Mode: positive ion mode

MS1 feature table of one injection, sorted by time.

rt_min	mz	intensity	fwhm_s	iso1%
43.26	308.000	2.6e4	13	-
43.26	740.523	1.2e4	38	-
43.26	710.514	9.3e3	76	-
43.29	835.535	4.9e4	386	-
43.29	707.481	2.7e4	263	-
43.29	304.641	1.8e4	132	-
43.29	802.559	9.9e3	38	-
43.33	724.508	1.1e4	36	-
43.33	686.452	1.0e4	76	-
43.33	852.545	9.4e3	15	-
43.33	640.285	8.7e3	11	-
43.36	266.233	2.7e4	21	-
43.36	327.271	2.2e4	9	-
43.36	702.476	1.1e4	44	-
43.39	1495.786	2.2e4	472	-
43.39	249.206	1.6e4	53	-
43.42	253.086	2.1e4	59	-
43.42	708.441	9.6e3	15	-
43.45	555.175	1.5e4	19	-
43.45	188.021	1.3e4	28	-
43.48	308.000	2.6e4	19	-
43.48	378.018	1.5e4	38	-
43.48	304.636	1.3e4	63	-
43.48	600.507	9.8e3	15	-
43.51	828.576	1.2e4	32	-
43.51	694.452	1.1e4	48	-
43.51	610.211	8.9e3	13	-
43.51	709.423	8.8e3	8	-
43.55	480.157	2.0e4	150	-
43.55	309.997	1.9e4	11	-
43.55	1101.633	1.5e4	48	-
43.58	573.487	3.8e4	526	-
43.58	710.451	1.5e4	40	-
43.61	266.232	3.2e4	13	-
43.61	700.500	1.2e4	10	-
43.64	189.018	1.5e4	49	-
43.64	117.589	1.4e4	46	-
43.64	342.733	9.0e3	38	-
43.67	673.480	1.2e4	72	-
43.67	610.306	9.5e3	85	-
43.67	559.866	9.2e3	17	-
43.71	381.035	3.7e4	21	18
43.71	685.507	1.3e4	68	-
43.71	710.500	1.3e4	17	-
43.71	825.547	1.1e4	40	-
43.71	849.550	1.1e4	55	-
43.71	688.492	1.1e4	9	-
43.74	188.019	2.7e4	49	-
43.74	379.045	1.4e4	34	-
43.74	728.510	9.5e3	15	-
43.77	327.271	1.8e4	36	-
43.77	353.733	1.3e4	191	-
43.77	376.021	1.2e4	15	-
43.77	1320.771	1.1e4	13	-
43.80	493.117	1.9e4	147	-
43.80	377.046	1.3e4	61	-
43.80	740.523	1.3e4	38	-
43.80	235.185	9.6e3	97	-
43.80	834.542	9.1e3	19	-
43.83	188.020	2.7e4	31	-
43.83	308.000	2.5e4	11	-
43.83	575.503	1.5e4	25	-
43.83	546.278	1.3e4	10	-
43.83	810.939	1.2e4	27	-
43.86	1123.718	2.7e4	152	-
43.86	779.528	1.4e4	15	-
43.89	782.570	1.8e4	106	-
43.89	717.471	1.3e4	36	-
43.89	724.509	1.1e4	70	-
43.93	1219.779	1.6e4	80	-
43.93	835.488	1.1e4	48	-
43.96	309.997	2.2e4	21	-
43.96	1101.616	1.5e4	36	-
43.96	559.364	1.1e4	95	-
43.96	694.453	1.1e4	32	-
43.96	561.819	9.9e3	29	-
43.99	1124.722	2.2e4	95	-
43.99	189.018	1.5e4	57	-
43.99	683.465	1.3e4	21	-
43.99	612.208	9.9e3	17	-
44.02	266.232	3.5e4	36	-
44.05	817.513	1.1e4	15	-
44.09	937.590	2.9e4	61	-
44.09	709.467	2.7e4	65	-
44.09	117.590	1.3e4	97	-
44.09	610.210	9.5e3	21	-
44.09	711.527	9.2e3	76	-
44.12	381.035	4.1e4	17	18
44.12	685.496	1.8e4	198	-
44.12	376.021	1.7e4	15	-
44.12	857.519	1.3e4	129	-
44.12	1165.154	1.2e4	23	-
44.12	1102.636	1.1e4	27	-
44.12	724.463	1.0e4	19	-
44.12	353.727	9.4e3	48	-
44.15	780.545	1.1e4	8	-
44.18	938.593	1.8e4	51	-
44.18	378.018	1.4e4	40	-
44.18	1101.769	1.0e4	252	-
44.21	614.486	4.4e4	61	-
44.21	327.271	1.6e4	21	-
44.21	223.501	9.8e3	40	-
44.24	746.506	1.1e4	49	-
44.28	775.536	4.6e4	59	48
44.28	852.561	2.1e4	79	-
44.28	954.558	2.0e4	55	-
44.31	956.622	2.0e4	36	-
44.31	189.018	1.8e4	23	-
44.31	537.149	1.1e4	25	-
44.34	327.271	1.5e4	15	-
44.37	188.019	2.8e4	53	-
44.37	249.206	1.4e4	32	-
44.37	718.547	1.3e4	55	-
44.37	959.571	1.3e4	19	-
44.37	389.112	1.0e4	10	-
44.37	712.473	9.2e3	40	-
44.40	223.498	1.3e4	46	-
44.40	613.459	1.3e4	59	-
44.40	700.499	1.2e4	36	-
44.40	561.818	9.7e3	9	-
44.40	609.238	8.8e3	23	-
44.43	595.472	3.4e4	321	48
44.43	309.997	2.3e4	29	-
44.43	710.470	1.2e4	63	-
44.47	712.467	1.3e4	145	-
44.47	1139.563	1.2e4	13	-
44.47	354.742	1.1e4	46	-
44.47	117.591	9.1e3	66	-
44.50	381.035	4.3e4	55	-
44.50	703.510	3.5e4	460	-
44.50	726.524	1.5e4	93	-
44.50	775.496	8.9e3	34	-
44.56	266.232	2.7e4	51	-
44.56	713.503	2.6e4	167	-
44.56	712.488	1.9e4	19	-
44.56	253.086	1.5e4	26	-
44.56	189.020	1.3e4	25	-
44.59	696.468	1.9e4	66	-
44.59	1146.755	1.9e4	28	-
44.59	378.018	1.2e4	32	-
44.59	615.490	1.1e4	59	-
44.59	683.467	1.1e4	15	-
44.59	1120.647	9.5e3	34	-
44.59	561.827	9.3e3	15	-
44.63	709.447	3.6e4	511	-
44.66	730.529	1.4e4	11	-
44.66	686.454	9.1e3	84	-
44.69	695.465	3.0e4	403	-
44.69	541.281	2.6e4	47	-
44.69	188.020	2.6e4	21	-
44.69	345.282	1.7e4	25	-
44.69	562.344	1.2e4	28	-
44.69	1417.957	1.2e4	36	-
44.72	539.638	1.4e4	19	-
44.72	727.476	1.0e4	23	-
44.72	686.468	9.3e3	21	-
44.72	377.049	9.0e3	19	-
44.75	699.496	3.0e4	137	-
44.75	685.451	2.5e4	457	-
44.75	609.269	2.3e4	28	-
44.75	1419.966	1.3e4	19	-
44.75	117.590	1.2e4	51	-
44.75	1125.610	1.0e4	40	-
44.75	717.470	9.3e3	30	-
44.78	327.271	2.1e4	23	-
44.78	1101.615	1.5e4	36	-
44.78	702.213	1.2e4	38	-
44.78	727.490	1.1e4	32	-
44.81	308.000	3.7e4	68	-
44.81	380.037	2.6e4	27	-
44.81	688.491	1.3e4	13	-
44.81	1022.768	1.3e4	8	-
44.84	709.467	3.2e4	23	-
44.84	610.296	1.5e4	62	-
44.84	189.019	1.2e4	17	-
44.88	495.114	2.3e4	81	-
44.91	697.481	1.9e4	182	-
44.91	849.551	1.1e4	47	-
44.91	708.497	1.0e4	19	-
44.97	327.271	2.1e4	36	-
44.97	537.149	1.3e4	70	-
44.97	716.538	8.9e3	60	-
45.00	188.019	2.7e4	42	-
45.04	598.491	2.5e4	113	-
45.04	709.453	2.5e4	11	-
45.04	709.511	1.9e4	96	-
45.04	189.018	1.6e4	68	-
45.04	378.049	1.1e4	45	-
45.04	609.238	9.1e3	38	-
45.04	709.424	8.8e3	51	-
45.07	716.524	1.6e4	104	53
45.07	378.018	1.6e4	21	-
45.07	376.021	1.4e4	38	-
45.07	1119.769	1.0e4	47	53
45.07	600.506	9.9e3	32	-
45.10	629.194	1.5e4	17	-
45.10	726.479	1.3e4	17	-
45.10	235.186	1.2e4	11	-
45.10	1123.532	1.1e4	24	-
45.10	354.741	1.1e4	34	-
